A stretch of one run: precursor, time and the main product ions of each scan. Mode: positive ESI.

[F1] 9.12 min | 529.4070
529.408[100]
475.302[6]
475.241[7]
441.306[6]
402.236[7]
372.968[6]
371.169[6]
361.925[7]
354.229[7]
331.174[7]
327.196[7]
307.193[9]
307.112[6]
289.175[6]
271.064[7]
267.125[7]
266.209[7]
249.184[7]
243.103[8]
231.184[9]
222.117[6]
212.129[9]
211.061[6]
200.861[6]
194.121[9]
191.140[10]
184.073[9]
179.067[8]
177.087[8]
169.091[7]
153.091[7]
129.090[7]
119.090[9]
117.091[6]
99.044[10]
89.058[10]

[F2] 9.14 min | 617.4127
617.414[100]
615.578[11]
591.399[11]
588.375[10]
559.482[9]
559.378[10]
558.466[11]
558.379[19]
557.390[20]
555.397[9]
506.288[25]
505.283[34]
477.313[11]
455.266[9]
446.248[13]
445.263[15]
423.280[11]
417.357[9]
417.272[23]
396.274[13]
365.192[11]
338.313[11]
333.141[11]
319.199[10]
305.154[10]
302.154[12]
289.217[10]
285.147[9]
273.120[10]
271.142[9]
246.097[9]
194.128[10]
174.787[9]
167.140[10]
99.046[12]
98.063[9]

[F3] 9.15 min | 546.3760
546.376[100]
544.359[53]
544.312[10]
543.292[19]
542.859[10]
537.325[12]
438.292[14]
435.260[11]
434.306[11]
434.252[40]
433.232[11]
432.317[10]
416.252[11]
415.410[12]
404.235[13]
378.256[10]
378.224[17]
377.188[11]
329.184[10]
322.164[29]
322.114[12]
305.175[17]
304.124[10]
277.179[10]
277.129[10]
277.096[12]
227.149[10]
225.076[17]
222.232[13]
221.108[11]
207.101[12]
201.163[13]
200.146[11]
157.066[12]
152.108[19]
121.098[10]

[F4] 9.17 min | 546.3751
546.375[100]
544.307[9]
517.365[9]
516.363[9]
489.316[14]
434.252[25]
432.230[25]
407.271[9]
346.264[11]
322.217[9]
322.163[17]
322.125[8]
309.162[12]
304.153[12]
304.120[17]
303.095[8]
277.132[9]
276.157[20]
258.153[9]
233.150[9]
230.200[12]
229.079[8]
221.043[12]
217.156[10]
214.115[9]
209.117[10]
209.068[9]
202.123[10]
184.886[9]
176.106[9]
175.147[9]
174.093[9]
135.077[8]
115.969[12]
103.034[10]
85.100[11]

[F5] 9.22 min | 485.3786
485.379[100]
483.457[9]
483.357[7]
482.217[7]
469.340[7]
445.261[9]
440.283[6]
439.049[7]
429.307[8]
407.314[6]
399.330[7]
383.778[7]
383.186[7]
366.283[8]
357.228[6]
341.175[7]
340.118[7]
317.170[7]
309.165[11]
307.255[7]
306.861[7]
295.167[9]
283.255[9]
272.246[8]
237.109[9]
235.133[5]
228.168[6]
219.933[8]
211.062[7]
193.158[8]
185.194[6]
177.094[8]
164.073[10]
157.101[11]
124.085[8]
115.114[13]

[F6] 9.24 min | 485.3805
485.380[100]
483.327[5]
481.536[6]
468.952[5]
459.347[4]
458.369[4]
447.996[4]
445.139[5]
424.298[4]
414.293[5]
401.068[5]
400.249[4]
373.309[7]
371.215[5]
357.056[5]
338.193[5]
331.319[4]
324.143[4]
311.289[6]
259.999[5]
255.226[5]
249.178[5]
245.144[5]
231.078[5]
228.228[4]
207.004[7]
186.104[6]
184.889[4]
183.034[4]
177.009[4]
166.794[5]
139.068[5]
132.090[4]
107.087[4]
81.068[7]
79.053[7]

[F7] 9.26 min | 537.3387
537.339[100]
535.366[22]
535.321[33]
477.320[19]
426.224[10]
425.210[20]
423.195[11]
421.250[15]
372.165[10]
369.159[13]
364.182[16]
338.256[13]
309.139[11]
269.130[12]
267.118[12]
262.113[11]
249.118[13]
237.123[12]
236.128[22]
213.075[26]
211.059[21]
195.065[17]
194.121[12]
193.085[10]
193.048[10]
185.075[12]
166.099[11]
165.092[16]
151.072[11]
149.057[12]
143.082[11]
121.100[11]
119.083[11]
117.956[12]
108.012[11]
85.028[15]

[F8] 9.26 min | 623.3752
623.375[100]
621.360[36]
543.104[10]
535.281[14]
493.333[13]
422.281[9]
421.253[21]
407.298[9]
406.324[12]
340.265[9]
320.169[9]
313.176[13]
311.156[9]
306.145[9]
300.288[9]
297.144[14]
287.129[9]
281.171[10]
280.145[12]
279.164[9]
267.173[12]
263.131[10]
239.091[30]
237.078[19]
220.095[9]
219.061[9]
207.264[9]
205.138[11]
195.127[10]
195.103[11]
193.083[10]
184.076[13]
171.068[11]
143.118[10]
111.066[10]
111.041[11]

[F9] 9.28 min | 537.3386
537.338[100]
535.330[23]
476.300[9]
475.300[12]
460.433[9]
426.208[13]
425.214[24]
390.262[9]
370.231[12]
350.405[11]
315.166[9]
311.293[8]
296.153[17]
285.222[9]
282.275[11]
279.150[9]
269.166[10]
266.151[10]
254.131[10]
236.126[43]
218.113[9]
213.074[14]
210.113[8]
209.130[10]
208.133[13]
195.062[13]
193.048[9]
192.104[8]
191.104[18]
179.110[10]
177.054[11]
170.091[8]
155.089[9]
135.970[9]
129.931[9]
107.085[10]

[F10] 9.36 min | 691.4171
691.417[100]
689.424[10]
687.490[4]
668.341[5]
634.430[7]
632.292[5]
631.454[5]
629.423[5]
621.416[5]
558.314[5]
505.398[4]
505.337[6]
503.342[6]
453.347[4]
447.295[7]
441.749[5]
437.206[5]
431.316[4]
401.259[4]
390.288[4]
390.257[4]
366.135[4]
359.189[5]
317.181[5]
313.200[4]
297.738[4]
289.268[5]
289.113[5]
282.817[6]
280.126[5]
270.711[4]
267.122[5]
233.175[5]
184.071[6]
175.131[5]
117.094[8]

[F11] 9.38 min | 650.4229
650.420[85]
648.427[10]
647.473[15]
647.431[8]
647.380[8]
591.417[12]
590.401[100]
569.424[24]
568.417[36]
485.050[9]
478.268[13]
456.289[14]
439.297[18]
409.239[14]
409.207[8]
396.267[8]
366.155[8]
348.250[9]
344.172[20]
335.005[7]
327.171[8]
327.142[7]
326.164[12]
298.165[8]
284.153[12]
283.074[8]
281.176[8]
267.125[8]
262.148[9]
239.149[9]
233.128[8]
217.094[8]
201.962[10]
184.090[8]
161.148[8]
90.976[8]

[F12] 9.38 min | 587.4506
587.450[100]
585.461[7]
568.560[8]
549.255[8]
529.612[7]
527.345[8]
505.165[8]
480.813[7]
478.236[14]
451.296[7]
441.323[11]
409.279[7]
381.469[8]
349.267[7]
345.969[7]
337.152[8]
310.165[7]
304.159[8]
287.274[7]
285.115[8]
277.172[8]
275.111[7]
269.221[7]
261.132[9]
250.180[9]
242.119[10]
239.244[7]
238.112[17]
231.090[9]
189.001[9]
175.128[10]
129.054[8]
115.083[7]
108.089[11]
97.101[12]
87.047[9]

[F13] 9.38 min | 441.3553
441.353[100]
439.396[10]
439.321[7]
439.158[6]
438.238[6]
422.273[8]
407.355[8]
406.389[6]
406.324[7]
399.351[8]
367.231[9]
359.245[9]
353.235[6]
341.190[8]
328.186[7]
323.164[7]
321.772[6]
284.089[6]
275.052[9]
241.967[7]
235.087[9]
231.108[12]
223.039[11]
203.762[6]
185.051[6]
184.073[7]
181.025[7]
178.172[9]
167.029[11]
165.086[10]
140.981[9]
125.092[9]
123.119[11]
111.081[11]
97.064[10]
97.027[9]

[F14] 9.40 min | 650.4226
650.422[100]
647.424[18]
592.409[14]
591.401[48]
590.480[15]
590.402[61]
570.422[15]
569.474[11]
569.423[13]
568.420[37]
506.315[11]
456.298[34]
451.301[10]
449.297[10]
416.724[12]
397.274[11]
396.281[16]
379.225[11]
366.152[11]
352.283[10]
345.167[12]
344.166[24]
326.155[18]
306.162[11]
304.200[10]
291.226[11]
285.155[18]
285.098[21]
284.146[11]
280.951[13]
266.135[13]
242.283[12]
208.101[13]
192.138[13]
182.081[15]
85.098[12]

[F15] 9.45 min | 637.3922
637.393[89]
635.374[72]
634.430[13]
578.414[10]
575.463[11]
575.355[18]
554.410[12]
523.254[10]
497.381[10]
491.331[12]
465.242[12]
463.226[21]
394.205[15]
334.160[21]
311.160[11]
293.172[12]
290.176[16]
271.114[29]
269.104[16]
262.177[12]
260.161[11]
253.101[17]
251.133[10]
251.091[40]
237.106[11]
236.091[10]
233.080[20]
212.098[30]
211.096[100]
209.079[58]
205.087[11]
182.088[11]
179.107[11]
147.073[10]
136.019[11]
95.086[10]

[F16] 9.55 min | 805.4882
805.489[15]
803.584[8]
802.486[9]
801.504[9]
786.584[11]
761.321[8]
745.492[8]
731.423[18]
675.332[10]
632.348[11]
621.514[12]
619.281[10]
564.236[14]
551.368[11]
529.313[11]
528.306[19]
527.299[34]
472.240[27]
471.236[38]
466.245[9]
456.217[9]
416.180[16]
415.176[54]
409.372[8]
383.164[10]
334.947[11]
323.200[10]
268.192[9]
267.124[9]
261.052[8]
185.082[16]
184.073[100]
163.135[8]
149.072[8]
147.076[8]
97.066[8]

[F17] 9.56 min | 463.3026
463.299[100]
461.402[8]
461.294[9]
460.354[9]
449.238[8]
446.339[7]
433.229[10]
424.334[9]
419.394[9]
419.345[12]
405.301[9]
403.285[10]
374.320[12]
371.326[8]
366.371[11]
353.183[19]
352.185[9]
351.257[8]
351.176[24]
340.159[9]
323.303[9]
307.259[9]
293.207[11]
292.163[12]
261.987[11]
245.200[7]
243.066[11]
239.049[11]
207.179[10]
207.061[9]
176.972[9]
158.049[12]
148.032[8]
130.876[9]
116.988[8]
109.104[10]

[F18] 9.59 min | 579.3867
579.385[92]
577.510[10]
577.372[100]
577.303[15]
504.366[9]
468.258[9]
467.257[39]
466.242[9]
465.257[28]
449.250[24]
420.286[11]
409.178[11]
407.246[16]
393.185[9]
391.166[9]
385.279[10]
381.348[11]
353.119[9]
352.227[10]
311.230[10]
279.085[11]
251.171[12]
247.114[9]
244.891[10]
243.199[14]
223.092[9]
220.095[12]
219.055[10]
200.867[11]
189.920[9]
162.907[9]
151.068[9]
109.098[9]
109.062[10]
95.096[10]
93.068[9]

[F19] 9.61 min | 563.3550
563.352[100]
561.326[16]
560.506[8]
559.853[8]
515.310[7]
508.270[8]
505.345[13]
504.338[15]
503.336[34]
451.228[10]
400.694[7]
393.225[9]
391.206[12]
351.227[8]
304.034[8]
285.813[8]
282.279[8]
281.094[10]
279.165[8]
277.175[8]
237.192[9]
227.056[7]
210.076[9]
207.124[7]
197.081[28]
195.131[9]
187.098[8]
179.073[13]
170.083[15]
169.085[16]
151.076[18]
151.022[11]
140.074[8]
139.073[8]
123.077[7]
109.064[8]

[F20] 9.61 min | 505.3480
505.350[100]
503.346[11]
503.279[15]
500.191[10]
480.956[9]
465.318[8]
457.291[9]
447.663[8]
400.249[7]
394.237[8]
393.221[33]
391.208[14]
375.209[9]
373.286[8]
373.202[8]
365.230[10]
365.169[8]
359.988[9]
359.185[7]
301.208[10]
282.222[10]
281.103[10]
280.075[8]
279.085[11]
263.073[7]
244.842[10]
242.843[7]
221.045[9]
207.070[8]
203.104[7]
202.971[12]
184.076[7]
163.112[8]
149.023[9]
140.078[8]
126.050[7]

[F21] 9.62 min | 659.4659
659.470[100]
657.505[16]
656.470[19]
656.415[13]
599.353[12]
577.382[11]
551.330[15]
547.337[12]
510.415[11]
491.332[11]
452.382[14]
442.285[14]
439.206[20]
388.234[11]
368.202[14]
335.225[15]
330.191[12]
314.158[12]
313.908[14]
312.142[28]
295.136[12]
285.093[11]
269.146[13]
267.080[14]
265.179[14]
265.156[12]
247.139[16]
228.087[11]
174.185[11]
145.051[11]
141.127[11]
117.091[12]
115.963[11]
105.068[13]
104.070[12]
87.043[13]

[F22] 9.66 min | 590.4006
590.404[100]
588.549[11]
588.370[9]
587.552[11]
532.415[11]
483.270[10]
479.268[17]
478.273[62]
466.785[9]
447.293[11]
420.323[9]
416.866[11]
380.212[16]
376.330[11]
371.234[10]
366.155[22]
359.234[10]
337.239[11]
335.215[9]
320.169[9]
310.311[20]
307.168[9]
291.230[13]
281.167[10]
251.140[11]
215.034[11]
214.769[10]
209.086[11]
207.133[13]
192.151[11]
190.897[10]
177.088[18]
153.059[16]
132.161[10]
132.011[11]
118.087[10]

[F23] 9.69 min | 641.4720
639.431[9]
638.407[7]
617.390[8]
609.317[8]
560.403[7]
533.310[7]
529.334[6]
489.424[7]
478.388[8]
478.321[20]
477.313[41]
461.351[6]
388.254[7]
323.178[6]
311.166[7]
302.140[6]
298.172[7]
281.155[15]
280.154[100]
278.138[13]
274.123[7]
263.145[11]
262.144[32]
260.125[9]
255.179[7]
241.104[14]
237.798[8]
235.152[14]
234.147[53]
207.135[18]
202.043[8]
198.152[6]
185.898[7]
176.148[7]
115.076[7]
110.880[7]

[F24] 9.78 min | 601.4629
601.465[100]
595.675[9]
531.342[8]
469.258[8]
467.370[8]
433.250[8]
429.213[8]
426.179[8]
389.257[8]
361.260[8]
342.774[8]
338.877[9]
332.202[10]
329.185[8]
314.267[7]
307.220[9]
279.208[7]
254.139[9]
242.285[9]
237.155[9]
236.124[8]
221.149[9]
217.015[8]
212.999[9]
209.117[8]
208.127[8]
203.127[7]
197.149[8]
190.124[10]
184.098[10]
177.112[9]
173.132[10]
151.112[11]
137.020[12]
133.093[9]
121.100[9]

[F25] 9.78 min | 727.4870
727.483[77]
688.447[8]
687.438[34]
686.440[64]
685.508[8]
685.433[100]
672.441[8]
667.453[7]
666.432[8]
624.365[8]
615.367[9]
561.402[12]
560.392[23]
558.369[11]
503.333[13]
388.239[9]
379.216[13]
366.192[8]
362.213[9]
361.214[20]
343.198[7]
324.179[13]
315.205[9]
306.165[18]
304.156[11]
288.245[7]
288.157[9]
277.159[10]
260.166[9]
258.144[11]
233.207[7]
233.180[8]
191.138[8]
184.075[11]
115.074[7]
87.045[8]

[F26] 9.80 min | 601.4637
601.463[100]
599.482[5]
599.438[5]
598.435[5]
559.299[5]
543.429[6]
524.114[5]
492.292[5]
463.219[5]
428.699[6]
412.385[5]
367.262[7]
360.169[6]
296.162[6]
278.216[5]
256.142[5]
255.157[7]
254.144[8]
253.148[7]
241.136[5]
237.135[6]
236.125[8]
231.124[6]
218.115[5]
208.133[6]
203.144[6]
197.085[5]
190.137[7]
189.086[5]
181.089[5]
178.996[6]
173.127[5]
151.146[5]
143.018[5]
121.102[5]
107.050[7]

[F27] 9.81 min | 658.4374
658.428[93]
656.458[60]
655.457[41]
607.374[51]
573.410[42]
547.343[41]
533.333[43]
495.270[45]
494.367[42]
417.276[41]
417.236[54]
384.199[46]
368.242[42]
353.160[42]
345.222[43]
329.227[41]
313.116[49]
287.179[47]
284.058[40]
271.264[44]
270.096[43]
261.193[46]
252.130[50]
234.174[68]
233.181[50]
203.127[82]
200.121[57]
184.068[51]
175.113[46]
124.086[100]
118.087[48]
117.089[45]
115.076[52]
88.048[44]
87.043[74]
62.960[45]

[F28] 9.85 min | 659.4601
659.460[100]
607.387[9]
600.440[10]
599.436[22]
578.460[5]
577.459[7]
551.418[3]
551.325[10]
548.338[5]
547.336[16]
495.264[18]
488.318[3]
487.314[7]
467.337[3]
466.338[3]
465.331[12]
464.277[3]
463.283[3]
443.331[3]
439.201[3]
435.212[3]
418.258[3]
417.269[9]
381.273[6]
375.140[3]
363.260[3]
357.247[3]
353.206[9]
334.125[9]
333.143[4]
331.195[3]
306.203[4]
305.144[5]
269.148[6]
223.146[5]
190.123[3]

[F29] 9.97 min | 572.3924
572.390[100]
570.576[3]
570.375[4]
569.421[7]
513.384[6]
512.369[22]
506.475[3]
462.283[6]
461.286[4]
461.269[5]
460.266[31]
457.298[4]
432.361[3]
425.322[3]
401.252[5]
400.248[15]
349.137[4]
348.144[8]
331.232[7]
317.180[4]
288.121[5]
268.147[4]
266.139[25]
250.158[3]
249.133[4]
248.128[26]
239.055[5]
230.122[5]
220.131[3]
210.139[4]
204.126[3]
202.122[13]
193.115[3]
192.071[3]
177.088[4]
175.110[5]

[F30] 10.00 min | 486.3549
486.355[100]
484.389[10]
483.362[10]
481.240[8]
453.385[12]
453.338[10]
432.427[8]
377.202[11]
376.236[11]
375.239[10]
374.227[71]
372.166[10]
371.169[7]
369.345[8]
363.140[16]
349.271[12]
333.196[14]
321.155[10]
313.169[8]
299.228[9]
263.108[10]
262.107[19]
256.257[14]
223.104[12]
216.170[8]
198.026[11]
192.802[12]
169.084[13]
153.054[11]
149.132[9]
145.904[7]
123.076[13]
121.100[10]
96.921[10]
93.066[11]
89.062[14]

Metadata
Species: Mus musculus
Mass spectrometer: maXis
Preparation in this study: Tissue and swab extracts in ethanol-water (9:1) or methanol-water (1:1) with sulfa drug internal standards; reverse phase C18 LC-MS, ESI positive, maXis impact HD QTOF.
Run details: sex: female; genotype: specific pathogen free; method: extraction ethanol-water (9:1); C18 positive ESI; extract: ethanol-water (9:1); health: healthy
Title: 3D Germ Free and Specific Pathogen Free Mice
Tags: mouse
